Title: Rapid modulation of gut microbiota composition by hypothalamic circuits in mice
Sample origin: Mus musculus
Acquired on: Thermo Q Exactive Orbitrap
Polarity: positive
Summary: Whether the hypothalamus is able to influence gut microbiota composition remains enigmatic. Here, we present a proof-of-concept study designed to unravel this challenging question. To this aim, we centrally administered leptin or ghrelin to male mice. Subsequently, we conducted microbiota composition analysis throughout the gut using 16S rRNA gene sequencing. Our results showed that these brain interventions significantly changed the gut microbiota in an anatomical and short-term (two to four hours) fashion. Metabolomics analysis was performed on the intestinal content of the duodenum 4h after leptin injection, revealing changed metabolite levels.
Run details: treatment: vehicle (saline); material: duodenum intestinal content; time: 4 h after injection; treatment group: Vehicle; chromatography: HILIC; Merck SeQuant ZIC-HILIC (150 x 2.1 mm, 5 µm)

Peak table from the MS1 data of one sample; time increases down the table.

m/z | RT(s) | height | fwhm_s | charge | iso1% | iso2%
129.1021 | 268 | 8.1e4 | 49 | - | - | -
195.1492 | 268 | 7.8e4 | 19 | - | - | -
141.1134 | 268 | 6.8e4 | 19 | - | - | -
284.0797 | 268 | 6.7e4 | 52 | - | - | -
556.3300 | 268 | 5.9e4 | 19 | - | - | -
199.1805 | 268 | 5.4e4 | 78 | - | - | -
218.1384 | 268 | 5.2e4 | 26 | - | - | -
203.1389 | 268 | 5.2e4 | 58 | - | - | -
268.1398 | 268 | 4.8e4 | 16 | - | - | -
226.1648 | 268 | 4.8e4 | 95 | - | - | -
107.0603 | 268 | 4.2e4 | 94 | - | - | -
110.0544 | 268 | 4.0e4 | 42 | - | - | -
118.0862 | 271 | 1.3e6 | 45 | - | - | -
137.0894 | 271 | 1.2e6 | 16 | - | - | -
137.0379 | 271 | 1.1e6 | 13 | - | - | -
137.0544 | 271 | 6.9e5 | 16 | - | - | -
182.1538 | 271 | 6.8e5 | 19 | 1 | 8 | -
137.0016 | 271 | 6.6e5 | 16 | - | - | -
272.1600 | 271 | 6.3e5 | 16 | 1 | 11 | -
137.0361 | 271 | 5.2e5 | 13 | - | - | -
137.0346 | 271 | 5.0e5 | 13 | - | - | -
650.3213 | 271 | 4.7e5 | 16 | 1 | 34 | -
764.5441 | 271 | 4.1e5 | 26 | 1 | 58 | -
98.0600 | 271 | 3.5e5 | 150 | - | - | -
636.3420 | 271 | 3.0e5 | 13 | - | - | -
60.0810 | 271 | 2.7e5 | 107 | - | - | -
273.0686 | 271 | 2.5e5 | 13 | - | - | -
692.3684 | 271 | 2.4e5 | 10 | - | - | -
634.3267 | 271 | 2.3e5 | 13 | - | - | -
64.0160 | 271 | 2.3e5 | 32 | - | - | -
361.1708 | 271 | 2.0e5 | 16 | - | - | -
401.2389 | 271 | 2.0e5 | 19 | - | - | -
300.2893 | 271 | 1.7e5 | 19 | - | - | -
347.1345 | 271 | 1.4e5 | 19 | - | - | -
794.5878 | 271 | 1.3e5 | 19 | - | - | -
197.0781 | 271 | 1.2e5 | 13 | - | - | -
115.1229 | 271 | 1.1e5 | 16 | - | - | -
402.3568 | 271 | 1.1e5 | 13 | - | - | -
290.1342 | 271 | 1.1e5 | 23 | - | - | -
788.3740 | 271 | 9.6e4 | 13 | - | - | -
62.0603 | 271 | 9.0e4 | 72 | - | - | -
460.3780 | 271 | 8.9e4 | 19 | - | - | -
166.0805 | 271 | 7.2e4 | 58 | - | - | -
345.1757 | 271 | 6.2e4 | 16 | - | - | -
119.0325 | 271 | 6.0e4 | 19 | - | - | -
365.2428 | 271 | 4.6e4 | 23 | - | - | -
100.0756 | 275 | 1.2e6 | 42 | - | - | -
652.3374 | 275 | 8.5e5 | 19 | 1 | 43 | 11
154.0721 | 275 | 7.8e5 | 16 | - | - | -
274.0807 | 275 | 7.7e5 | 13 | - | - | -
446.3988 | 275 | 5.7e5 | 26 | 1 | 41 | -
885.5699 | 275 | 5.3e5 | 13 | 1 | 44 | -
480.3538 | 275 | 4.9e5 | 16 | - | - | -
72.0808 | 275 | 4.6e5 | 75 | 1 | 6 | -
183.0915 | 275 | 4.4e5 | 23 | 1 | 20 | -
173.1073 | 275 | 4.0e5 | 26 | 1 | 13 | -
110.0348 | 275 | 3.9e5 | 16 | - | - | -
119.0351 | 275 | 3.4e5 | 13 | - | - | -
159.0277 | 275 | 3.2e5 | 16 | - | - | -
180.1381 | 275 | 2.3e5 | 52 | - | - | -
160.0616 | 275 | 2.2e5 | 13 | - | - | -
883.5543 | 275 | 2.1e5 | 16 | 1 | 62 | -
177.1386 | 275 | 1.8e5 | 42 | - | - | -
250.1043 | 275 | 1.6e5 | 13 | - | - | -
67.0288 | 275 | 1.2e5 | 19 | - | - | -
158.0964 | 275 | 1.1e5 | 16 | - | - | -
175.0016 | 275 | 1.1e5 | 13 | - | - | -
123.0854 | 275 | 9.5e4 | 59 | - | - | -
458.3622 | 275 | 9.5e4 | 26 | - | - | -
577.2137 | 275 | 8.5e4 | 10 | - | - | -
238.1432 | 275 | 7.8e4 | 29 | - | - | -
155.0815 | 275 | 7.6e4 | 68 | - | - | -
153.1020 | 275 | 6.7e4 | 26 | - | - | -
110.0599 | 275 | 6.4e4 | 23 | - | - | -
60.0431 | 275 | 5.7e4 | 19 | - | - | -
397.2444 | 275 | 5.4e4 | 23 | - | - | -
387.2233 | 278 | 3.7e5 | 26 | - | - | -
494.3472 | 278 | 3.4e5 | 19 | 1 | 36 | -
330.2997 | 278 | 8.1e4 | 23 | - | - | -
144.1747 | 278 | 5.5e4 | 46 | - | - | -
766.5592 | 281 | 7.6e5 | 26 | 1 | 48 | -
151.1229 | 281 | 2.8e5 | 23 | - | - | -
272.0999 | 281 | 2.1e5 | 13 | - | - | -
117.0739 | 281 | 7.2e4 | 55 | - | - | -
416.3517 | 281 | 5.0e4 | 19 | - | - | -
83.0506 | 281 | 4.7e4 | 104 | - | - | -
160.1332 | 284 | 5.5e5 | 20 | 1 | 12 | -
369.2128 | 284 | 1.9e5 | 26 | - | - | -
414.2344 | 284 | 9.0e4 | 23 | - | - | -
577.5182 | 284 | 6.2e4 | 26 | - | - | -
125.1073 | 284 | 4.4e4 | 23 | - | - | -
130.0863 | 287 | 1.8e6 | 75 | - | - | -
259.2013 | 287 | 2.1e5 | 23 | - | - | -
137.0650 | 287 | 1.6e5 | 13 | 1 | 16 | -
141.1135 | 287 | 1.1e5 | 43 | - | - | -
302.1706 | 287 | 9.2e4 | 23 | - | - | -
229.1697 | 287 | 8.0e4 | 13 | - | - | -
276.1008 | 287 | 6.3e4 | 23 | - | - | -
252.0864 | 287 | 5.8e4 | 13 | - | - | -
513.2669 | 287 | 5.3e4 | 16 | - | - | -
